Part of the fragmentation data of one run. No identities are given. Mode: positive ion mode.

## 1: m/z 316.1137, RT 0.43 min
strong (>30%): 260.0575 262.0538
medium (5-30%): 261.0648 300.0929 197.0785 135.0774 154.0126 257.0592 196.0772 301.1053 107.0342 123.0705 232.0438
weak (<5%): 287.1024

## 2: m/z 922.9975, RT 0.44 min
strong (>30%): 923.0094 677.9722 789.9918 321.9288
medium (5-30%): 565.9652 247.9346 433.9500 453.9471 791.0027 319.9307 229.9219 545.9548 259.9388 341.9359 563.9587 566.9468 238.9548 245.9344

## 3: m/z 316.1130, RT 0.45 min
strong (>30%): 260.0578
medium (5-30%): 262.0569 300.0851 123.0745 197.0788 154.0159 238.1246 217.0320 231.0432
weak (<5%): 267.0661 261.0627 196.0756 273.0777 141.0166 302.0943 222.1142

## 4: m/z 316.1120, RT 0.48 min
strong (>30%): 260.0596
medium (5-30%): 262.0569 197.0812 261.0575 300.0877 154.0131 231.0493 272.0599
weak (<5%): 271.0704 218.0335 288.0585 258.0789 302.0821

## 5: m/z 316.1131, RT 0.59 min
strong (>30%): 260.0574 262.0537
medium (5-30%): 154.0094 238.1208 261.0612 197.0798 302.0788 123.0732 107.0412 196.0717 214.0419 300.0926 225.0919 259.9153

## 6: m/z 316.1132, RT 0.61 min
strong (>30%): 260.0585
medium (5-30%): 262.0537 300.0882 261.0617 154.0150 197.0826 302.0833 301.0960 217.0280 214.0450 126.0015 218.0432 143.0186 272.0620

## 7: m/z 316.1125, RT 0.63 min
strong (>30%): 260.0589
medium (5-30%): 262.0523 261.0661 197.0784 107.0412 135.0760 123.0748 300.0886 217.0223 154.0131 231.0452 108.0461 214.0477
weak (<5%): 230.0545 232.0459 263.0540

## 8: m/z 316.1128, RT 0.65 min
strong (>30%): 260.0562
medium (5-30%): 262.0569 261.0612 300.0855 242.9052 238.1163 302.0919 197.0855 214.9281 245.0560 303.0929
weak (<5%): 124.0807 156.0145

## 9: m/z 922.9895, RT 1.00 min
strong (>30%): 789.9885 677.9780 321.9316 247.9308 565.9614 433.9400 453.9536 319.9375
medium (5-30%): 320.9189 545.9529 678.9600 341.9445 250.9088 256.9663 339.9401 454.9368 229.9175 657.9668

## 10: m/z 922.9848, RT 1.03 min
strong (>30%): 565.9633 789.9988 677.9821 341.9404
medium (5-30%): 453.9468 587.8010 339.9454 790.9905 678.9724

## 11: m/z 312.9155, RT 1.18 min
strong (>30%): 294.9193 276.9063
medium (5-30%): 258.9023 296.9113 295.9154 260.0497 254.8791 277.9120 309.9138 278.9124 200.8861 273.8913 234.8867 271.9154 214.0239 245.8718 260.8975 274.9084

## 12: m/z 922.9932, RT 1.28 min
strong (>30%): 789.9848 677.9769 565.9680 321.9370
medium (5-30%): 433.9278 431.9552 250.9181 678.9670 403.9359 453.9457 341.9368 523.9415 545.9617 344.9278 543.9507 319.9397 657.9781 790.9666

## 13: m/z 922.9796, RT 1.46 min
strong (>30%): 789.9940 677.9822 565.9672
medium (5-30%): 566.9412 319.9438 545.9496 790.9837 341.9456 451.9569 321.9212 453.9551 441.9739 678.9823 563.9766 433.9434 808.0309 454.9394 525.9426

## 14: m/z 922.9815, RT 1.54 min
strong (>30%): 789.9927 677.9785 565.9553 433.9430
medium (5-30%): 454.9286 545.9550 657.9996 667.2529 790.9854 566.9717 683.1545 360.9319 341.9422 256.9585 453.9425 321.9255 299.9226 319.9309

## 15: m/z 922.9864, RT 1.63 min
strong (>30%): 789.9935 677.9814 565.9584 321.9281 678.9603 790.9854
medium (5-30%): 433.9305 545.9552 642.3773 658.9739 245.9423 543.9481 309.9732 474.9582 453.9507

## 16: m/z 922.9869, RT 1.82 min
strong (>30%): 789.9869 321.9323 677.9753 790.9918 657.9626 565.9601 545.9494
medium (5-30%): 433.9460 675.9845 341.9438 453.9488 678.9755 451.9580 597.1398 432.9539

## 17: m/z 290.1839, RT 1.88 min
strong (>30%): 202.1060 143.0871
medium (5-30%): 145.0482 284.1855 243.1447 123.1136 203.1091 228.1234 194.1395 245.1516 124.1167 202.9509 271.1649 162.0672 193.1370 206.1420 233.1210 250.8757

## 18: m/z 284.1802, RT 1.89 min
strong (>30%): 202.1084
medium (5-30%): 145.0446 123.1116 243.1484 143.0909 244.9368 184.1295 136.0531 228.1148
weak (<5%): 206.0877 234.9447 262.9507 271.9213 170.9306 138.0458 171.1223 140.1375 162.0803

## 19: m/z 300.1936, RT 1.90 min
strong (>30%): 202.1071 216.1236 193.1387
medium (5-30%): 159.0633 145.0446 123.1093 217.1280 284.1804 246.1433 248.9315 244.0103 283.1139 245.8560 115.0618 156.1057 184.1348 143.0938 203.1165

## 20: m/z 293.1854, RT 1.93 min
strong (>30%): 202.1072 143.0885 123.1114 145.0451 216.1223
medium (5-30%): 159.0611 156.1041 245.1531 146.0474 285.1760 227.1405 193.1415 284.1837 126.0516 203.1098 250.1528 228.1266 217.1286

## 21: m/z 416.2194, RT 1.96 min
strong (>30%): 216.1232
medium (5-30%): 159.0627 202.1034 217.1243 284.6915 314.8400 243.8614 242.1372 305.1736 342.8523 324.2151 356.8739 120.0526 143.0874 310.1942 323.8569 285.1819 336.8865

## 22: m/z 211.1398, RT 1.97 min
strong (>30%): 211.1423
medium (5-30%): 155.1454 127.0835 134.9328 183.1451 138.1254 152.9460 184.1458 145.9460 194.9019 154.0663 142.9730 157.9434 154.9770 136.9621 172.9654 186.9624 206.9762

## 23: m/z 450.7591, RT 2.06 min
strong (>30%): 435.3290 326.2757 209.1643 414.8595 336.2287
medium (5-30%): 436.3309 210.1504 308.2683 202.1038 396.8724 342.9818 226.1902 288.8925 328.7876 344.7076 363.8194 318.8537 334.1496

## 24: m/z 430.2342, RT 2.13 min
strong (>30%): 216.1229
medium (5-30%): 217.1216 159.0632 176.0907 123.1108 242.1416 359.2369 312.7132 428.2432 143.0869
weak (<5%): 314.8587 428.7231 293.8756 160.0732 290.8929 124.1165 331.8687 333.9624

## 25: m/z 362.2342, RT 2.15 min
strong (>30%): 359.2336 359.7321
medium (5-30%): 350.2285 362.2363 143.0869 360.2383 237.1480 350.7293 254.8729 290.8913 184.1365 123.1171 202.1036 284.6917 320.8990 302.8901 305.8660 329.8859

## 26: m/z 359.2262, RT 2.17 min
strong (>30%): 350.2298 341.2228 341.7298
medium (5-30%): 350.7278 332.2210 254.8757 202.1075 332.7230 290.9008 342.2250 279.1734 246.1456 309.7056 323.2192 333.2172 237.1447 299.8981 250.1624

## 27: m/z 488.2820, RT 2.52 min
strong (>30%): 470.2852 413.2706 412.2865 486.2590 414.2666
medium (5-30%): 471.2843 337.2516 446.8692 472.2880 428.8586 431.2863 368.8864 392.8340 452.2768 464.8961 468.2462 319.2456 442.2591

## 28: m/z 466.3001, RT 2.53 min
strong (>30%): 412.2859 337.2548 319.2423 413.2882
medium (5-30%): 338.2581 227.1538 158.0781 320.2462 209.1325 213.1609 295.2369 211.1488 430.2937 293.2250 309.2571 159.1158
weak (<5%): 199.1476 414.2945

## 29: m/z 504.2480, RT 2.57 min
strong (>30%): 486.2574
medium (5-30%): 468.2424 487.2579 458.2511 424.2497 442.2714 472.2534 495.7570 460.2737 440.2466 488.2865 436.1233 422.2362 411.2194 425.2489 202.1124 444.9808 337.2544

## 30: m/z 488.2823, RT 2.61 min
strong (>30%): 446.8617 428.8541 429.8475 413.2566 392.8373 374.8227 430.8531 470.2949 410.8462 412.8394
medium (5-30%): 332.8743 314.8574 292.9061 368.8888 383.8235 434.6868 350.8795 388.1568

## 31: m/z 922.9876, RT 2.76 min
strong (>30%): 789.9933 677.9794 453.9506
medium (5-30%): 545.9689 420.0056 321.9370 790.9573 454.9366 563.9786 317.9529 565.9585 431.9582

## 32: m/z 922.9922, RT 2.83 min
strong (>30%): 677.9763 789.9983 565.9596 299.9166 543.9518
medium (5-30%): 431.9431 668.8973 320.9657 433.9491 411.9500 678.9767 790.9878 453.9515

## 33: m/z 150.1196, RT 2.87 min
strong (>30%): 135.0992 134.0906
medium (5-30%): 120.0782 136.1083

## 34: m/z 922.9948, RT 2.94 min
strong (>30%): 923.0031 789.9962 677.9733 565.9719
medium (5-30%): 798.6263 321.9273

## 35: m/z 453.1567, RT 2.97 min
strong (>30%): 409.1726
medium (5-30%): 410.1806 414.8474 357.8751 410.0845 427.2093 288.9153 377.2941 411.2012

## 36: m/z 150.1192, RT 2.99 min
strong (>30%): 135.0988
medium (5-30%): 136.1002

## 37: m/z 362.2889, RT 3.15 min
strong (>30%): 340.3250 283.2624 335.1526 302.1945
medium (5-30%): 353.1648 341.3277 317.1494 123.1110 284.2690 330.8798 318.1404 301.1833 202.1080 336.1595 307.0357 284.1838 303.2037
weak (<5%): 315.8857

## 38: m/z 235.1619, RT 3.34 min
strong (>30%): 179.1048
medium (5-30%): 180.1101 163.0723 136.0536 200.9445

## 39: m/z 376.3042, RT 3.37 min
strong (>30%): 368.3546 311.2972
medium (5-30%): 302.2028 369.3549 123.1117 303.2083 312.3004 315.1546 370.3522 326.2837 128.1049 202.1025 376.3098
weak (<5%): 312.9482 286.9572 354.9081 297.7585 326.7736

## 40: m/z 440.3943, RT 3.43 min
strong (>30%): 340.3221 283.2650
medium (5-30%): 300.2852 341.3270 438.7583 438.2575 284.2672 366.3530 384.1712 324.2207 375.1892

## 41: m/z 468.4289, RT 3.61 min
strong (>30%): 368.3526 311.2944
medium (5-30%): 369.3560 328.3219 312.2978
weak (<5%): 329.3275 370.3572 412.3753

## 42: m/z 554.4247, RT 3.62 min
strong (>30%): 340.3225 283.2643
medium (5-30%): 551.3566 341.3269 284.2687 552.3571 300.2923
weak (<5%): 342.3269 366.3317 123.1123

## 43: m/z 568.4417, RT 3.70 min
strong (>30%): 368.3522 311.2949
medium (5-30%): 369.3569 312.3025
weak (<5%): 394.3674 565.3810 123.1094 328.3234 354.3365

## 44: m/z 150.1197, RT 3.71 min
strong (>30%): 135.1000
medium (5-30%): 134.0928 136.1038
weak (<5%): 148.1058 122.0898 120.0764

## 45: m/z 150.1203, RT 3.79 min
strong (>30%): 135.1005
medium (5-30%): 134.0916 136.1018 122.0940

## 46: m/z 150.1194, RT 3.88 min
strong (>30%): 135.0984
medium (5-30%): 134.0923 136.1017 120.0737

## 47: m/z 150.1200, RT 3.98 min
strong (>30%): 135.0985
medium (5-30%): 134.0920 136.1008 120.0781

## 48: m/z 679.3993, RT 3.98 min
strong (>30%): 677.4307 150.1217
medium (5-30%): 151.1278 536.8087

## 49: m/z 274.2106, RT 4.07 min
strong (>30%): 258.1829 259.1918
medium (5-30%): 244.1672 243.1548 260.1967

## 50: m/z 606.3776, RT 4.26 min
strong (>30%): 471.8912 513.7851 604.3911 603.3928

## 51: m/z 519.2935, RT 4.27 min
strong (>30%): 243.1344 463.2426 517.2404 517.4496 464.2600

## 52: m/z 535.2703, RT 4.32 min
strong (>30%): 497.2773
medium (5-30%): 496.2894 441.2125 498.2737 363.1717 307.1080
weak (<5%): 364.1779 442.2200

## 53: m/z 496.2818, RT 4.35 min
strong (>30%): 441.2157
medium (5-30%): 442.2195 385.1506 494.2692

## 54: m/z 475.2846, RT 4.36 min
strong (>30%): 363.1710 307.1079 251.0467
medium (5-30%): 364.1745 362.1883 308.1108 306.1245 252.0483 419.2306 250.0605 418.2463
weak (<5%): 439.1418 365.1802 473.3705 472.4971 381.1812 420.2369 253.0512

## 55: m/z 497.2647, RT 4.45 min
strong (>30%): 441.2187 442.2205 156.1371 354.1127 352.1078 172.1132 285.0276
medium (5-30%): 353.1031 395.1598 287.0298 385.1566 494.4573 208.0785 325.1805 455.2718 495.3477 392.1725 157.1404

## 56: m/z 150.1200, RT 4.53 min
strong (>30%): 135.1000
medium (5-30%): 134.0924 136.1027 120.0738

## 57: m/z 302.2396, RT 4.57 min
strong (>30%): 286.2177 287.2274
medium (5-30%): 288.2299 272.2038 270.1852 271.1883
weak (<5%): 230.1584

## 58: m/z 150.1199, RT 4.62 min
strong (>30%): 135.0997
medium (5-30%): 134.0916 136.1029
weak (<5%): 148.1105

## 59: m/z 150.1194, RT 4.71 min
strong (>30%): 135.0997
medium (5-30%): 134.0902 136.1046
weak (<5%): 122.0866

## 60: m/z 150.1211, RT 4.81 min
strong (>30%): 150.1230 135.0993
medium (5-30%): 134.0906
weak (<5%): 120.0752 136.0952 143.1026

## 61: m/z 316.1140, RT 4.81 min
strong (>30%): 260.0614
medium (5-30%): 262.0582 261.0638 300.0950 154.0126 263.0598 287.8860 197.0801 232.0656
weak (<5%): 163.1089 300.2371

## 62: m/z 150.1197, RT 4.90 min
strong (>30%): 135.0996
medium (5-30%): 134.0932 136.1028
weak (<5%): 120.0754 122.0920

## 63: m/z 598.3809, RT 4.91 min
strong (>30%): 596.5920 595.4905 340.3594 555.4515 312.3261 543.2627 490.8191
medium (5-30%): 330.2858 539.2902 596.2980 414.2768

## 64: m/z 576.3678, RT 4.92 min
strong (>30%): 536.2922 535.3189 537.2987 537.4222 538.3026 530.4648 539.4143 310.2961 573.4903 382.8321 573.7966 574.3434

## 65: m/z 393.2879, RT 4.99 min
strong (>30%): 281.1748 149.0194
medium (5-30%): 282.1780

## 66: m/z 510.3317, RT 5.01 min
strong (>30%): 466.2900 471.3697 507.3407 508.3195 508.4758 189.0051 495.3783 441.3216 413.2579

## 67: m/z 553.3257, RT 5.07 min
strong (>30%): 511.2973 512.2994 482.2805
medium (5-30%): 481.2786 551.3444 483.2928 309.2750 311.2928 513.3146 529.3115 270.2843 550.6276
weak (<5%): 460.8112 347.1727 508.3050

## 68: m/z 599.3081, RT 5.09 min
strong (>30%): 328.1589 136.1053 283.2536 312.3264 559.3908 340.3734 596.4016 329.1505 597.5807 555.4569 596.6023

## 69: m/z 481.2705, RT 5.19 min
strong (>30%): 439.3002 441.3047 479.3486 437.2914 442.3157 465.3611
medium (5-30%): 459.3239 477.3187 440.2958 479.2512

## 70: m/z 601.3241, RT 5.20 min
strong (>30%): 328.1647 599.3250
medium (5-30%): 561.3967 505.2876 329.1690 599.5444 558.1801 506.2849 330.1704 150.1226 597.6005
weak (<5%): 559.3768 541.3310

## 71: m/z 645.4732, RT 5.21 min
strong (>30%): 602.3448 601.3490 642.4082 605.4511 604.4489 576.3533 510.2864 375.3176 642.9156
medium (5-30%): 643.3944 603.4579

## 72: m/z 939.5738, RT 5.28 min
strong (>30%): 937.5776
medium (5-30%): 219.1682 259.1708 936.5864 661.4000 935.5667 220.1657 631.3912 624.7255 562.7694 659.3826 640.4214 632.3854 639.4114 479.4070

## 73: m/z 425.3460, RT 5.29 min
strong (>30%): 423.3243
medium (5-30%): 407.2920 354.8523 240.9168
weak (<5%): 222.9193

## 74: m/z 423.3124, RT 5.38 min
strong (>30%): 357.2764 420.3331 407.2886 290.9017 240.9194 342.8441 358.2841

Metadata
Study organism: Multiple
Instrument: micrOTOF-Q II
Preparation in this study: Ethyl acetate extracts of isolate cultures; LC-MS on micrOTOF-Q II.
Strain: isolate 231
Treatment: root exudate added
Extract: ethyl acetate
Repository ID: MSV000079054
